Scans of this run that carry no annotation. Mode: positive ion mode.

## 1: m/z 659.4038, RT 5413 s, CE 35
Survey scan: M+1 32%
641.4460	69
517.3723	100

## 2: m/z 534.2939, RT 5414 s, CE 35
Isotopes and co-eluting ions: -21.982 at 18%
517.2927	13
516.5331	26
501.5412	9
498.7325	100
426.9583	32
384.8394	15
283.2943	37
280.9055	32
252.9974	15
237.0243	11

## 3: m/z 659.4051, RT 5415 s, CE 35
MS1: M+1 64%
641.3867	74
517.3553	100

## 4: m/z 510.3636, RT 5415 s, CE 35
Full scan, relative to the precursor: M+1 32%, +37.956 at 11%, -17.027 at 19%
493.2453	100
475.4081	30
451.3802	29
383.1517	36
381.3622	34
379.0188	29
314.9198	24
307.9728	22
297.1865	27
193.1687	26

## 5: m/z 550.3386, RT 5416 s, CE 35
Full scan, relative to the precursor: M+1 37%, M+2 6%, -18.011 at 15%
533.3422	12
532.5615	100
531.5466	50
515.0104	18
492.5091	16
458.8336	11
310.7078	12
266.9621	10
190.8994	11
177.1809	9

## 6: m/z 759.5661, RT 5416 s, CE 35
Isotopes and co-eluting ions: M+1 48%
741.5330	69
731.7927	33
685.2953	45
562.5155	59
544.2672	93
530.6005	43
512.3314	55
481.1555	43
462.4675	100
336.2248	42

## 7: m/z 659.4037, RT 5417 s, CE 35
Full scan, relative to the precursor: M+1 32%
641.4435	72
517.3413	100

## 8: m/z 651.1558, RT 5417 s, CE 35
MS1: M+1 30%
634.3832	6
566.0435	5
520.1282	82
519.1816	33
475.9974	7
272.1183	85
271.0300	100

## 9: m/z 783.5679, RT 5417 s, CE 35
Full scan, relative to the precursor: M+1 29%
765.6483	100
764.7083	75
723.0850	55
644.7256	44
621.1789	73
516.3696	34
511.4355	34
419.0696	48
377.4647	52
353.1960	46

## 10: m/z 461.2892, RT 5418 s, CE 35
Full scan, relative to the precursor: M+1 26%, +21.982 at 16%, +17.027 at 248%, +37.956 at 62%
443.3819	100
415.0508	30
387.3334	49
369.3678	26
311.3461	16
296.9445	76
279.1194	73
261.2766	37
206.9590	28
193.0518	35

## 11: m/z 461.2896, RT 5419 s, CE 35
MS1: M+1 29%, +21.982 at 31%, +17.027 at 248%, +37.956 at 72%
443.3154	100
387.4681	20
369.0813	16
351.2023	14
327.3452	29
279.1786	42
243.2191	15
219.1004	18
207.1303	25
193.2214	26

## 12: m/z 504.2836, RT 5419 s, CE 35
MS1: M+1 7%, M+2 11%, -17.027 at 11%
486.5143	72
444.1759	12
397.0821	100
388.2863	17
348.1663	13
309.9192	20
282.2232	20
251.1019	19
206.9600	19
195.1665	13

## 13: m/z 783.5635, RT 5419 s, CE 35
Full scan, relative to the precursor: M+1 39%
765.0507	32
723.5347	100
707.3409	49
653.1649	39
521.3743	73
503.4906	49
447.1693	32
441.3077	45
365.1310	34
339.2959	45

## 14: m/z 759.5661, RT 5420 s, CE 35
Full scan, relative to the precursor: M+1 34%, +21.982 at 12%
741.2903	100
723.4394	28
606.3364	24
562.3039	53
547.4184	21
544.2744	31
535.4261	21
530.4429	39
462.0889	94
359.2487	25

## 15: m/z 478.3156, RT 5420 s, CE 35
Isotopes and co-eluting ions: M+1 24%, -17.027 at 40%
462.3952	27
461.4281	100
435.2956	35
421.2227	45
395.2426	22
378.9002	34
373.3708	26
346.0287	24
329.2389	49
311.0928	21

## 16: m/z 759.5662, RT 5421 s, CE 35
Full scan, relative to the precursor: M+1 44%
741.5755	79
671.5140	38
628.5269	35
548.2213	51
544.2333	33
526.2538	41
503.2955	34
462.4602	64
461.3883	100
343.1464	34

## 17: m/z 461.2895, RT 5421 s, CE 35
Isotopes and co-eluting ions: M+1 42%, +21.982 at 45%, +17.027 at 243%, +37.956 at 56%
451.6666	22
443.3886	100
387.1335	20
373.2625	33
359.2900	19
296.9400	47
261.3063	25
257.1563	20
255.2173	29
192.9806	37

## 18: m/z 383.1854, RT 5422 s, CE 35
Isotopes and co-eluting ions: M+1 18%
365.3508	29
364.3090	11
355.1649	6
351.2204	16
347.2259	5
325.2788	4
323.1346	63
242.9301	7
217.2702	6
135.0897	100

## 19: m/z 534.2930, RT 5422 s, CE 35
517.3870	16
516.2583	34
499.0530	100
498.1631	44
465.1613	14
427.0315	22
368.9068	14
325.1046	17
282.3062	19
281.1252	30

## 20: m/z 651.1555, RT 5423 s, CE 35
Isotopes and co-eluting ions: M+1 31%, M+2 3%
565.1517	4
519.1369	61
433.0774	5
271.0121	100

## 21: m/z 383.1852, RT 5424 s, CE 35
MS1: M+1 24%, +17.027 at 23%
365.2991	65
364.0729	6
351.1356	36
347.2471	6
339.3349	6
324.9618	7
323.1288	80
295.1686	7
217.0652	19
135.1119	100

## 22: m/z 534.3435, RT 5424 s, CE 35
517.2689	20
516.3846	100
498.9993	84
498.3760	61
474.7547	17
426.9041	40
409.1592	23
337.1330	20
284.2882	31
281.1396	62

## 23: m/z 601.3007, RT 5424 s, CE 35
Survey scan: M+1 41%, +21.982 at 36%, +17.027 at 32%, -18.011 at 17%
583.2741	100
564.7041	33
550.2643	23
543.4385	19
541.5256	27
503.3549	19
500.7735	22
499.3696	21
403.3463	31
290.8908	19

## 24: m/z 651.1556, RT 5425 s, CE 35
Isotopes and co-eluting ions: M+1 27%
565.1232	5
519.1119	53
433.1378	4
271.0981	100

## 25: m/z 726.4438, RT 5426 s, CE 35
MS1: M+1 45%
708.5875	30
680.2844	8
673.2413	8
546.9004	11
529.4252	100
511.4006	24
501.5184	7
461.2583	8
401.1785	7
297.1407	11

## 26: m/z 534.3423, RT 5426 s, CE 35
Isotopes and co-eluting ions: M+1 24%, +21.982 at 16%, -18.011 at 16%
516.9590	16
516.0349	100
498.8762	71
426.8666	30
408.9736	22
361.3627	11
309.0323	11
282.2871	17
281.1154	31
253.0733	11

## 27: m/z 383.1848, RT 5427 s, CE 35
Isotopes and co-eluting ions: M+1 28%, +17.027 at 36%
365.2107	65
354.3173	6
351.1929	43
325.1196	9
323.1567	84
292.2384	9
241.2598	6
216.8455	12
215.2090	7
135.0650	100

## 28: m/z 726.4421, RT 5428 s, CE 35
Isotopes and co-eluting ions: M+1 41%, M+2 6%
708.4955	10
691.4858	7
673.1287	8
547.3099	10
529.3398	100
511.5487	16
501.2710	6
461.2448	10
457.4571	6
297.1696	6

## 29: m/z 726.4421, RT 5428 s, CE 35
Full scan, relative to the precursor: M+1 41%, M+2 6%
709.7819	35
692.5037	20
681.5363	19
674.4420	30
551.3024	14
548.5263	18
545.1463	15
530.3208	100
529.5269	27
298.1267	17

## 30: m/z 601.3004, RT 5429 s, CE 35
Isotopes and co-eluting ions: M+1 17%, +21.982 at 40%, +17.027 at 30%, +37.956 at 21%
583.5602	100
582.8725	85
564.1810	47
513.2765	41
503.6833	44
471.3319	42
361.2629	35
339.1637	41
275.3021	36
183.0230	36

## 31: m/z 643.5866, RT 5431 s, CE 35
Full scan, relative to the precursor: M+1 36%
626.4063	29
625.3809	100
585.2440	39
553.2259	36
439.4539	25
421.2220	32
413.1210	30
353.3144	28
337.7973	48
327.1392	26

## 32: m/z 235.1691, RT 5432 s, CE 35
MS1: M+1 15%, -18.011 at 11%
217.1190	100
207.1832	11
189.1461	97
179.1015	41
175.0266	31
141.1230	8
137.0036	12
125.0060	15
121.0895	24
118.9871	7

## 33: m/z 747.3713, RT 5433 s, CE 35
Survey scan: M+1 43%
729.1745	90
687.5452	100
686.5150	59
673.2360	36
659.4190	44
633.4284	53
549.3508	49
547.0231	52
507.3964	100
475.6628	36

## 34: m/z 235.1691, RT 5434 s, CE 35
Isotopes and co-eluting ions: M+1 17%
217.1430	100
189.1244	90
179.0929	30
175.0226	36
141.0830	9
137.0801	12
133.0909	10
125.0546	10
121.0069	26
119.0155	9

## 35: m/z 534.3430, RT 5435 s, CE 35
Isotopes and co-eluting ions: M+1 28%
517.2211	75
516.3015	100
498.8452	76
476.3622	32
426.7974	36
310.1658	22
296.2455	45
285.2904	24
282.3151	64
197.1437	21

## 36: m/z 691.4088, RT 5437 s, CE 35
673.3597	47
655.2982	12
577.5231	7
561.3391	6
529.4076	100
527.3224	5
511.4053	22
501.4286	6
357.2541	88
257.1841	5

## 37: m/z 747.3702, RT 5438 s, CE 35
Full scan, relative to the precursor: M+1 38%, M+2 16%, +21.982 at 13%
729.4292	51
728.7089	65
701.9059	23
689.8079	21
565.5446	56
507.1898	100
503.4884	46
469.2694	53
288.9713	25
252.9069	21

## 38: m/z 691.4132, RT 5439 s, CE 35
673.4917	39
672.5792	9
655.2965	6
637.6516	7
531.4697	5
529.4756	65
511.2145	18
501.4359	7
357.1534	100
257.0682	7

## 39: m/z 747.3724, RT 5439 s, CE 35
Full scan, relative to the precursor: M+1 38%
729.6680	100
728.7538	79
710.8210	62
687.5192	62
563.7626	68
507.2625	78
504.1550	68
493.4908	48
419.7137	45
307.1461	42

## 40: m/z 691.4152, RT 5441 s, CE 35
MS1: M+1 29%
673.6050	25
672.9905	16
655.3663	8
631.3691	6
529.4755	100
511.3026	33
501.4536	10
487.1209	5
357.1208	92
257.1550	21

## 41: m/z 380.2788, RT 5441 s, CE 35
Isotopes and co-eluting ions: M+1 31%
363.3165	33
362.2156	100
353.2785	30
280.1135	94
278.8672	15
235.1656	86
229.0005	17
221.0951	15
217.2680	16
177.1202	15

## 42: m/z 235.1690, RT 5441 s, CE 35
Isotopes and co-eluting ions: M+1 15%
218.0629	42
190.1408	37
189.2058	5
180.1492	14
178.9874	8
176.0292	18
166.0724	100
151.0554	10
121.9874	8
121.0956	7

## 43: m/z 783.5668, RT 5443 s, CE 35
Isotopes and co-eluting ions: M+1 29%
765.2694	100
747.8806	54
734.5334	29
723.2982	79
621.7930	30
519.7670	43
503.3331	40
425.3063	27
403.1835	31
339.2327	39

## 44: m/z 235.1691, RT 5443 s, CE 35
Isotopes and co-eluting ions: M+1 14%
218.1136	49
190.1014	35
180.0325	14
176.1582	12
166.1109	100
151.0996	6
137.0403	4
134.1142	5
122.0284	5

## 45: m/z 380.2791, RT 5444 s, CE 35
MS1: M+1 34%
363.3241	54
362.2957	100
322.3124	28
280.2150	99
234.9492	25
230.0965	21
207.2495	29
196.9801	19
189.1516	38
112.9157	19

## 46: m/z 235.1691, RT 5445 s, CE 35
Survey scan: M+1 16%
218.1500	49
190.0238	40
180.1066	16
179.0809	5
176.2288	13
166.0702	100
151.0743	11
122.0576	5

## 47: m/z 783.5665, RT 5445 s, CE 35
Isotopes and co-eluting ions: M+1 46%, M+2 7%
765.4282	60
747.3497	100
623.2128	23
621.4011	43
503.3184	38
417.2344	16
385.1025	16
357.4005	15
326.2906	15
271.0688	15

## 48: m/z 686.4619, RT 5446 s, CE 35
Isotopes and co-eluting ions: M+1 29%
669.3876	33
668.2949	100
654.6683	29
651.1750	35
567.4459	21
484.4546	21
396.3674	25
385.2709	29
296.2009	27
269.2635	35

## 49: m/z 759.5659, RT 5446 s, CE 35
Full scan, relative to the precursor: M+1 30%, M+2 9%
741.1793	100
715.7501	52
611.1699	19
575.4847	17
562.5373	24
558.3511	13
497.4720	14
439.0933	23
342.1891	19
327.2589	15

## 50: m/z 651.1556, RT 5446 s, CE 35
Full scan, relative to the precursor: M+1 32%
633.3530	12
566.0492	12
520.2296	100
519.2236	40
434.1348	5
272.1306	98
271.0633	93

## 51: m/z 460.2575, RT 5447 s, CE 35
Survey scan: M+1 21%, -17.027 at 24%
443.3000	100
442.3442	91
432.2864	33
424.9336	32
406.2827	22
383.2152	23
371.0507	28
312.2794	27
239.0786	16
216.1271	21

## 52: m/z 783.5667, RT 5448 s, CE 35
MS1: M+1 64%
765.2407	100
750.6813	35
747.4042	90
723.4572	67
679.2579	50
649.2914	43
621.4571	30
620.6896	37
603.6171	40
293.2662	30

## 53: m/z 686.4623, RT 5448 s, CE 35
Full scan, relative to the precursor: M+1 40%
669.1647	33
668.3931	100
667.5887	24
649.6352	27
619.2225	28
605.0493	46
533.0245	29
454.9210	39
423.1825	28
327.2958	46

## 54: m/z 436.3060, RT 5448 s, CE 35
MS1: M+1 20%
419.3454	16
418.2451	100
392.0409	20
377.9984	16
376.2222	12
271.1871	12
270.1578	20
217.0581	16
212.0491	12
174.7830	13

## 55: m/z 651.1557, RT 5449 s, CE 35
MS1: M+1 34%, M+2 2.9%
565.1168	7
519.1931	61
433.0931	4
271.0254	100

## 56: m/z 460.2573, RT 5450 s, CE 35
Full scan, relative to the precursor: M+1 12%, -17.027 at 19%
443.1759	100
442.3557	77
441.2523	29
425.0367	30
414.2173	50
392.4044	28
339.3286	19
310.2274	33
307.3464	19
247.2445	17

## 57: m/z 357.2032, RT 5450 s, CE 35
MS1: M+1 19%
298.2875	11
258.1406	100
257.1393	44
105.9114	6

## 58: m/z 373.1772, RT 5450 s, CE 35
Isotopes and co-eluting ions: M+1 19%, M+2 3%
357.2783	9
356.3254	100
355.3403	36
332.3414	10
329.0844	8
328.2541	8
302.3104	6
296.8545	6
279.2372	16
249.1385	6

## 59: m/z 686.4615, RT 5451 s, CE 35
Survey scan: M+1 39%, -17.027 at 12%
668.7347	100
655.4172	25
654.3231	39
651.1479	25
639.8436	39
514.0233	25
486.6990	41
403.0727	25
369.1859	29
266.2557	23

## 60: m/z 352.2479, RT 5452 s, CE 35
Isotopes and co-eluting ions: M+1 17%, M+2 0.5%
335.3940	30
334.3942	100
324.3997	24
311.2770	9
276.1432	15
268.7482	17
264.2960	11
207.1216	10
201.0866	14
142.0692	10

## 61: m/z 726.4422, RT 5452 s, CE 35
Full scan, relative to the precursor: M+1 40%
709.2183	5
691.4324	15
673.1727	18
547.4603	9
529.3988	100
511.4924	26
501.6131	6
461.4037	14
307.2629	6

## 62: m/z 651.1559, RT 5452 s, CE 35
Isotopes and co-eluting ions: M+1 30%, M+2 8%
565.1028	6
519.0438	66
433.1471	5
271.1266	100

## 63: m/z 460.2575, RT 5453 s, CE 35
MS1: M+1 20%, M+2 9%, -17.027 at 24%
443.2354	33
442.2738	100
441.3997	25
431.7255	21
425.0167	85
411.0076	25
392.2359	25
310.2824	21
309.3608	47
221.1041	27

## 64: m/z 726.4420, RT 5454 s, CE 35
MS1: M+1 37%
691.4962	13
690.8751	9
673.4206	15
547.3480	9
529.4274	100
511.3563	23
501.4477	6
493.4268	5
461.4750	14
437.4084	6

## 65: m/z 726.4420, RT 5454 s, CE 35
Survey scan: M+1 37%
710.2404	25
709.0677	28
692.2668	58
691.3880	20
593.4783	20
530.5518	100
529.5566	64
512.2241	88
462.4465	25
340.8336	22

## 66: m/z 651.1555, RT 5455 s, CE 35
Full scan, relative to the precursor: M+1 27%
565.1105	6
519.0963	63
271.0468	100

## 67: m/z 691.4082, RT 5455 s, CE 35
673.4399	61
655.3799	10
631.3934	7
547.2125	9
529.3948	100
511.3895	28
501.5259	9
461.4465	9
357.1401	95
257.1757	9

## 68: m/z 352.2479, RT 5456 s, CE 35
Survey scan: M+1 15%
335.2540	17
334.2795	100
311.2535	48
310.3008	14
258.0471	7
240.1040	9
215.0574	7
213.1016	8
194.0235	6
124.1141	8

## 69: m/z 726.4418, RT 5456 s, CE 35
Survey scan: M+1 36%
691.4508	11
673.3895	16
605.3438	5
547.4341	8
529.4175	100
511.4216	34
501.4737	6
461.3897	16
307.1252	15
297.1584	7

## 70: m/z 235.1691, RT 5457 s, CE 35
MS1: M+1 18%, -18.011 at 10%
217.1180	100
189.1492	93
179.0611	52
175.1702	42
161.1378	7
141.0560	9
137.0686	14
133.0636	8
124.9631	12
120.9997	25

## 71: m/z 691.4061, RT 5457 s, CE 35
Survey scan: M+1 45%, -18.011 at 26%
673.3471	60
655.4315	8
547.3488	13
529.4413	100
511.4595	21
501.4280	9
455.4510	6
441.2860	6
437.3570	7
357.1223	44

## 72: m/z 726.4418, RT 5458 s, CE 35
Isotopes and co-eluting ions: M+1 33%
709.3855	15
692.2220	20
674.5356	22
565.1629	11
530.3242	100
529.2981	31
512.3475	38
449.4250	14
375.1756	11
277.2972	13

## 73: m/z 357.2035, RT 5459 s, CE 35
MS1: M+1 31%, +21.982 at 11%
339.2922	12
338.3303	13
257.0893	100

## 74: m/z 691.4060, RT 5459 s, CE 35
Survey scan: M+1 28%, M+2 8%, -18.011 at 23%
673.2964	39
655.4466	9
637.5701	4
547.3886	8
529.3520	100
511.4711	27
501.5054	14
441.1679	8
357.2419	23

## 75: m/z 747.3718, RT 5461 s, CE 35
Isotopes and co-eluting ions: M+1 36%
729.4369	71
728.7623	86
710.8629	41
700.9195	38
679.5377	100
635.5431	54
557.5920	33
507.3602	72
495.6878	36
451.3278	66

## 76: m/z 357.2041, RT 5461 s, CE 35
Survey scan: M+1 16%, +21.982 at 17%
339.3220	11
338.3976	22
257.1631	100

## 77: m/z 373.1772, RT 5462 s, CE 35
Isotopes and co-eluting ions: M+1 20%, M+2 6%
357.1910	11
355.3543	91
354.3567	100
341.3584	15
337.3188	18
327.3068	12
313.0787	12
273.0711	15
120.9554	18
119.0325	14

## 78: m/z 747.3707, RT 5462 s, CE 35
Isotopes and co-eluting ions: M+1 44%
729.3749	58
679.4601	74
673.3859	34
584.9720	44
541.3262	31
535.2301	33
519.4396	78
507.2797	100
469.3484	27
334.9527	26

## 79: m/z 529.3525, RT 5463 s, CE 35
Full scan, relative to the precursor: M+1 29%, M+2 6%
511.4413	100
493.3955	8
455.3954	18
437.3632	19
419.3716	20
409.3976	6
401.2513	6
227.1670	6
223.1043	29
171.1012	6

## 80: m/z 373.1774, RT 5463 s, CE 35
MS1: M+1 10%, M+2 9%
355.2727	57
354.3577	100
337.1610	15
328.6682	15
326.8231	9
299.2068	11
284.1838	10
283.2712	17
272.9706	19
225.0967	8

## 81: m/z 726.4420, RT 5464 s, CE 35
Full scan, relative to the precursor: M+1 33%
711.7664	63
710.8302	38
709.9737	41
693.4260	36
675.0775	21
530.9276	100
513.4412	24
473.0403	22
469.7957	33
397.0343	24

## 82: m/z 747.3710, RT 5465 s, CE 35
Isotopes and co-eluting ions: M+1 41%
729.4024	47
728.6121	46
701.2271	27
679.3814	84
645.6931	25
641.1346	26
575.1044	26
519.3589	72
507.2651	100
497.3226	24

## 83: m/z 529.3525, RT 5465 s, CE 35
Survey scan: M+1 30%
511.3416	100
459.3679	7
455.3903	10
437.3652	30
419.4326	19
409.3997	7
401.3992	7
339.4055	7
297.2658	7
223.1252	31

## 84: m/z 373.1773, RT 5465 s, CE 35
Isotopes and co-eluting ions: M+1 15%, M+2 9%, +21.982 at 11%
356.9491	9
356.0085	12
355.2596	95
354.4181	100
299.0423	11
283.3494	19
272.8778	9
256.9415	8
211.1209	10
120.9300	12

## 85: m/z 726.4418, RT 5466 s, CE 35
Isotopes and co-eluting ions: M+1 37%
710.6246	60
693.0698	80
640.7176	27
531.2059	100
529.3513	35
515.5186	28
513.1788	30
462.5125	35
447.2219	26
419.3701	36

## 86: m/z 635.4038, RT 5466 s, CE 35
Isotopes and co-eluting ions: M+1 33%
617.4211	59
591.2504	20
493.3293	100
407.3463	6
313.2646	21
283.3038	10

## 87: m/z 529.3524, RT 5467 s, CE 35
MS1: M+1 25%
511.3555	100
493.5148	6
475.5610	5
473.4277	5
455.3083	12
437.3573	16
419.3712	17
357.1912	6
301.2566	6
223.1124	32

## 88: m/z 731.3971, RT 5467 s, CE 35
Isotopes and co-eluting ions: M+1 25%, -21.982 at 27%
491.3400	100
481.3777	34

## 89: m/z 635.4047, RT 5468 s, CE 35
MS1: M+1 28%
617.4771	67
591.3097	19
493.3434	100
407.3541	8
313.3235	20

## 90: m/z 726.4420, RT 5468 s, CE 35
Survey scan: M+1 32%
711.3307	25
710.6911	39
709.9999	25
693.5538	29
674.4726	40
531.5060	100
530.3291	53
529.3870	28
421.4664	23
265.0833	31

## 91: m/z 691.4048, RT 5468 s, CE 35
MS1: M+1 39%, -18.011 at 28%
674.3994	54
673.5285	18
656.5719	9
646.5478	8
548.3587	8
530.4438	100
529.2903	37
512.3487	38
511.3400	18
502.3718	21

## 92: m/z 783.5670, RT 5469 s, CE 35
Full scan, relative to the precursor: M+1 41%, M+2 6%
765.2437	56
747.5567	81
723.5644	98
695.1355	46
683.5060	61
649.0093	100
583.3751	41
569.2236	36
521.4861	60
473.3035	49

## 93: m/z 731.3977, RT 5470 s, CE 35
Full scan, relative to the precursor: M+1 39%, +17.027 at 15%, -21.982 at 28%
663.4650	5
491.3049	100
481.2317	28

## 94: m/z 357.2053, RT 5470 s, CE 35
339.4158	55
325.3281	11
321.2018	8
296.1071	8
269.1942	5
267.0888	5
257.2312	100
247.0288	10

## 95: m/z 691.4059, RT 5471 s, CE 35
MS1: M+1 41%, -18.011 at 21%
675.2116	9
674.2673	100
656.3477	11
638.4406	8
572.5049	10
548.0141	15
530.4840	93
529.4453	27
528.7831	21
512.2872	40

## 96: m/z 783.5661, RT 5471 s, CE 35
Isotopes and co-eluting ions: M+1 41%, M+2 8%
774.7130	41
765.4793	68
747.2294	52
709.5014	45
615.3199	49
529.3470	48
521.3661	100
495.0198	44
451.2900	47
361.3576	44

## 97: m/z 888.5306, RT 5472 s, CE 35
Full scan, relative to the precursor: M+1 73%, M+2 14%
870.1642	22
739.7217	17
732.4239	10
673.2348	44
642.5241	22
563.2383	12
556.5364	12
529.4994	100
511.3837	11
455.3763	12

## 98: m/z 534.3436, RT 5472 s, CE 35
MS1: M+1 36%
517.0954	26
516.2293	100
492.5346	27
489.3751	35
458.8369	29
368.4010	38
354.2236	28
296.2941	47
205.0160	33
174.8545	30

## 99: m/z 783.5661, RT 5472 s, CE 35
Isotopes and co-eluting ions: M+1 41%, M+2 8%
767.8078	63
752.6194	57
703.1414	63
692.2640	85
667.9236	69
600.6100	79
594.6245	100
522.6038	51
450.7681	60
354.1005	49

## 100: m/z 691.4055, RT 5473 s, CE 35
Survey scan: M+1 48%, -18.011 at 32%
674.3974	95
656.4919	11
632.3848	14
548.3345	10
530.3591	100
529.0712	11
512.3225	31
510.6191	9
492.5333	9
231.2666	9

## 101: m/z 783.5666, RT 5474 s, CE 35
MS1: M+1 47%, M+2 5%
765.2502	43
750.9025	52
747.2762	51
723.6635	100
609.6372	40
559.4171	33
517.4639	34
503.4107	97
353.3199	35
287.0813	36

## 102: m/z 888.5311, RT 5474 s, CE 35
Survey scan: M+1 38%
870.5402	17
851.8024	9
850.5795	12
835.2218	10
691.3368	21
673.3949	48
632.0766	8
579.3967	9
529.3769	100
502.5056	10

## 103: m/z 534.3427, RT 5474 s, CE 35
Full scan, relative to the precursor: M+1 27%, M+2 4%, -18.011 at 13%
517.3056	30
516.2615	64
488.6811	45
449.3444	45
430.1742	28
404.2164	33
310.2194	45
282.9760	100
281.8860	56
270.1275	28

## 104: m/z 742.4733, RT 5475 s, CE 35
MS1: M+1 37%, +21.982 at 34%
724.2764	96
710.3022	68
707.3178	75
689.4332	65
682.4401	91
676.2696	41
666.2205	45
545.3022	100
506.4614	44
248.1730	43

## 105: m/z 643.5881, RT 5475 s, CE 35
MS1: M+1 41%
625.3796	100
611.4613	18
597.0573	31
593.8937	19
513.4421	22
435.4531	22
349.1906	20
337.7516	32
332.0292	19
261.1977	23

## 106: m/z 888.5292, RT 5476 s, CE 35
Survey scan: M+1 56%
835.1486	14
691.7277	7
673.4082	90
632.3933	18
591.4939	8
529.5217	100
511.6923	9
504.6501	7
419.1098	13
367.3685	8

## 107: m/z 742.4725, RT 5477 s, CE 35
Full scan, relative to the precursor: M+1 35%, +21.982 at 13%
724.1820	28
710.3248	77
689.2078	47
638.2056	41
610.0322	16
600.5940	16
551.6818	20
545.4133	100
527.6418	34
439.4568	33

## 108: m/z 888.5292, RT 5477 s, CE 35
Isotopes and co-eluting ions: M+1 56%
791.3876	55
707.1693	99
674.5325	100
673.4951	76
632.4968	53
620.3895	96
595.2073	65
530.3615	98
529.2103	100
455.2917	63

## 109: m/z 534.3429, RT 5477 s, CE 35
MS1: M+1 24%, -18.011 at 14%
518.9488	25
517.2308	81
516.3234	100
478.1913	37
476.4126	48
474.4714	46
459.4047	29
346.2268	26
296.3596	41
279.2785	24

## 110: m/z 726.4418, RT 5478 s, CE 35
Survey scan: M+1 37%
708.5942	18
691.5285	13
690.8342	7
673.5296	18
595.4819	8
547.4161	8
529.3964	100
511.3126	19
501.5643	7
461.4175	13

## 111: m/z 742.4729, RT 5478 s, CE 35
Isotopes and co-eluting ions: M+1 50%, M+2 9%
724.9099	32
724.0891	97
710.2887	45
707.2430	39
706.4596	75
696.2664	23
689.4176	87
671.3116	32
545.3688	100
375.3391	22

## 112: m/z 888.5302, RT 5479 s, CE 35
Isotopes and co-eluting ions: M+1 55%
871.4846	100
727.4445	43
717.3184	42
706.8984	85
661.2701	47
660.4777	41
633.4881	56
530.7238	76
530.0343	70
528.8611	40

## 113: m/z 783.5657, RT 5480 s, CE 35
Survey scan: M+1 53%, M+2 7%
766.3809	100
730.3692	38
624.8958	66
587.4594	39
567.5118	47
565.3007	42
526.6323	65
503.7045	36
337.2837	60
292.2910	50

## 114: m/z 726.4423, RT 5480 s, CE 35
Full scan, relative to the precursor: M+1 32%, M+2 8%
708.6245	7
707.7924	16
691.3732	7
673.4128	7
565.9335	6
547.2973	11
529.4822	100
511.4565	27
461.1298	6
459.3989	8

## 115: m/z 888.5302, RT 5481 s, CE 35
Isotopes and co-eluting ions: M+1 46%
857.6253	39
767.4097	28
726.2569	27
674.4188	100
656.1891	28
633.0554	38
581.6751	46
530.5245	73
529.4120	42
511.3284	35

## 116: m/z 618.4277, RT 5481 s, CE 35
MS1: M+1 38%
600.2934	43
582.3433	100
490.2564	22
414.3684	30
383.2799	50
255.1857	17
225.2215	26
221.1652	28
209.0739	19
197.1202	20

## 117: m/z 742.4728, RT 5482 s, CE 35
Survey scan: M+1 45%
725.3549	100
707.7734	54
659.6127	33
581.3318	95
549.6393	49
546.4747	75
543.9139	54
541.2059	62
531.5070	38
496.9799	37

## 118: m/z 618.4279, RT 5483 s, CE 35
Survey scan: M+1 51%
600.2299	84
582.3235	100
564.3715	32
549.2761	22
414.4343	24
396.4444	18
383.3463	21
255.2159	33
233.1371	29
221.2031	25

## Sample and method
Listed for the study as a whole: Petroselinum crispum, blank sample
MS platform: LTQ-FT (Thermo Fisher Scientific)
This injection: treatment: greenhouse grown, 15N labeled; organism: Petroselinum crispum; tissue: shoot; cultivar: Paramount
Data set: LC-MS analysis of parsley
